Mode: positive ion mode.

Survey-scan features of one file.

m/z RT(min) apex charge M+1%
115.964 2.99 1.1e1 - -
111.024 3.00 1.8e1 - -
159.968 3.00 1.3e1 - -
111.019 3.02 1.6e1 - -
112.966 3.04 1.1e1 - -
145.929 3.05 8.6e0 - -
100.511 3.06 9.1e0 - -
185.988 3.08 8.1e0 - -
102.094 3.09 1.7e1 - -
143.958 3.09 1.2e1 - -
114.976 3.09 1.2e1 - -
111.983 3.11 1.4e1 - -
186.963 3.14 3.3e1 - -
158.007 3.14 1.9e1 - -
141.962 3.15 6.1e1 - -
110.019 3.15 1.4e1 - -
130.969 3.15 4.4e1 - -
111.022 3.15 2.2e1 - -
182.979 3.17 8.1e0 - -
206.101 3.20 2.1e1 - -
146.065 3.20 1.9e1 - -
192.073 3.20 1.9e1 - -
102.019 3.21 9.1e0 - -
156.976 3.22 1.0e1 - -
406.142 3.23 3.8e1 - -
130.972 3.23 3.7e1 - -
353.098 3.23 3.0e1 - -
599.174 3.25 2.1e1 - -
143.959 3.26 9.1e0 - -
112.017 3.26 1.0e1 - -
744.230 3.28 1.0e1 - -
494.187 3.30 1.2e1 - -
145.932 3.30 1.2e1 - -
142.966 3.30 1.2e1 - -
155.002 3.31 1.7e1 - -
141.963 3.33 5.5e1 - -
757.235 3.35 3.7e1 - -
130.969 3.36 4.3e1 - -
158.006 3.37 1.4e1 - -
100.514 3.37 8.1e0 - -
156.969 3.37 8.1e0 - -
128.955 3.38 4.4e1 - -
115.964 3.38 1.2e1 - -
111.982 3.40 1.3e1 - -
111.020 3.41 2.4e1 - -
186.964 3.41 2.3e1 - -
112.020 3.41 1.1e1 - -
115.969 3.42 1.3e1 - -
147.048 3.43 1.6e1 - -
112.958 3.45 1.2e1 - -
130.971 3.47 4.6e1 - -
117.937 3.47 8.1e0 - -
787.242 3.48 3.5e1 1 55
114.975 3.48 1.5e1 - -
145.949 3.49 9.1e0 - -
115.970 3.50 1.2e1 - -
112.963 3.52 8.1e0 - -
102.091 3.53 1.8e1 - -
111.023 3.54 2.5e1 - -
127.078 3.55 2.0e1 - -
141.961 3.56 4.6e1 - -
186.961 3.56 2.5e1 - -
114.971 3.56 1.1e1 - -
113.970 3.57 5.4e1 - -
145.938 3.57 1.4e1 - -
156.969 3.58 9.1e0 - -
436.190 3.59 4.8e1 - -
1215.244 3.60 2.9e1 - -
683.093 3.61 1.2e1 - -
579.139 3.62 6.2e1 - -
1214.220 3.62 3.4e1 - -
597.164 3.62 2.8e1 - -
145.931 3.62 1.0e1 - -
595.124 3.62 9.1e0 - -
693.094 3.63 4.6e1 - -
130.164 3.63 1.5e1 - -
145.936 3.65 1.3e1 - -
467.127 3.67 5.5e1 - -
449.113 3.67 4.6e1 - -
111.024 3.68 2.7e1 - -
100.509 3.68 1.1e1 - -
452.173 3.69 1.9e1 - -
209.154 3.69 1.7e1 - -
450.132 3.70 9.4e0 - -
112.962 3.70 8.6e0 - -
773.217 3.70 2.5e1 - -
111.987 3.70 1.4e1 - -
130.968 3.72 4.6e1 - -
186.964 3.72 3.0e1 - -
744.212 3.72 1.2e1 1 33
141.964 3.73 5.5e1 - -
155.003 3.77 1.8e1 - -
409.199 3.78 2.1e1 - -
186.954 3.78 2.1e1 - -
158.007 3.78 1.1e1 - -
130.971 3.79 3.6e1 - -
102.094 3.79 1.8e1 - -
100.509 3.79 8.1e0 - -
1215.241 3.81 5.3e1 - -
1214.219 3.81 4.9e1 - -
924.629 3.81 1.7e1 - -
683.086 3.81 1.5e1 - -
724.078 3.81 1.3e1 - -
676.099 3.81 1.1e1 - -
579.138 3.81 6.2e1 - -
406.169 3.81 5.9e1 - -
680.073 3.81 3.8e1 - -
338.555 3.81 2.6e1 - -
186.960 3.83 3.1e1 - -
177.059 3.83 2.4e1 - -
407.176 3.84 1.4e1 - -
629.128 3.84 1.0e1 - -
128.954 3.85 4.1e1 - -
727.212 3.85 3.8e1 - -
115.967 3.85 1.7e1 - -
406.180 3.86 6.1e1 - -
635.088 3.86 5.8e1 - -
607.615 3.86 4.6e1 2 102
338.045 3.86 1.1e1 - -
245.190 3.86 6.3e1 - -
603.143 3.86 4.2e1 - -
318.037 3.86 2.2e1 - -
461.115 3.86 1.2e1 - -
597.160 3.87 3.6e1 - -
111.986 3.88 1.4e1 - -
445.111 3.89 1.4e1 - -
110.021 3.89 1.0e1 - -
130.967 3.90 4.7e1 - -
155.002 3.90 1.2e1 - -
156.968 3.90 8.1e0 - -
723.105 3.91 3.6e1 - -
458.234 3.91 2.1e1 - -
341.133 3.91 1.2e1 - -
102.091 3.91 1.2e1 - -
627.170 3.92 3.6e1 - -
633.156 3.93 4.9e1 - -
667.099 3.93 3.2e1 - -
145.934 3.93 1.3e1 - -
515.155 3.94 6.5e1 - -
609.151 3.94 5.0e1 - -
662.079 3.94 1.4e1 - -
141.962 3.96 5.3e1 - -
114.973 3.96 1.6e1 - -
158.007 3.96 1.2e1 - -
640.290 3.97 2.3e1 - -
177.060 3.97 1.4e1 - -
100.511 3.97 1.3e1 - -
186.961 3.98 2.5e1 - -
175.153 3.99 4.5e1 - -
597.162 3.99 1.0e1 - -
356.086 4.00 1.6e1 - -
435.985 4.01 4.2e1 - -
726.030 4.01 2.6e1 - -
432.013 4.02 3.9e1 - -
186.962 4.02 2.5e1 - -
158.003 4.02 1.6e1 - -
139.023 4.02 8.1e0 - -
610.280 4.03 3.7e1 - -
139.989 4.03 9.1e0 - -
128.955 4.04 3.6e1 - -
652.820 4.04 3.2e1 - -
432.282 4.04 2.2e1 - -
111.985 4.05 1.7e1 - -
664.079 4.06 3.1e1 1 52
112.966 4.06 1.0e1 - -
587.155 4.07 3.5e1 - -
433.120 4.07 2.2e1 - -
114.972 4.07 9.1e0 - -
613.155 4.08 1.7e1 - -
1068.130 4.09 3.3e1 - -
581.162 4.10 2.3e1 - -
612.165 4.11 2.6e1 - -
543.040 4.13 1.1e1 - -
177.061 4.14 8.1e0 - -
773.211 4.15 4.6e1 - -
111.983 4.15 1.4e1 - -
592.127 4.16 5.5e1 2 40
1184.250 4.16 3.8e1 - -
588.139 4.16 2.7e1 - -
620.088 4.16 2.1e1 - -
956.145 4.16 1.6e1 - -
664.090 4.18 6.1e1 1 45
580.148 4.18 1.3e1 - -
1187.223 4.18 1.2e1 - -
102.094 4.19 1.8e1 - -
130.011 4.19 8.1e0 - -
155.003 4.20 2.1e1 - -
169.979 4.20 1.1e1 - -
201.010 4.21 1.3e1 - -
330.550 4.21 1.0e1 - -
100.508 4.22 1.3e1 - -
111.023 4.23 4.0e1 - -
655.212 4.23 2.1e1 - -
102.020 4.24 8.1e0 - -
141.964 4.25 5.7e1 - -
130.971 4.25 4.9e1 - -
171.996 4.25 9.0e0 - -
141.960 4.25 5.5e1 - -
593.171 4.25 1.6e1 - -
612.168 4.25 8.3e0 - -
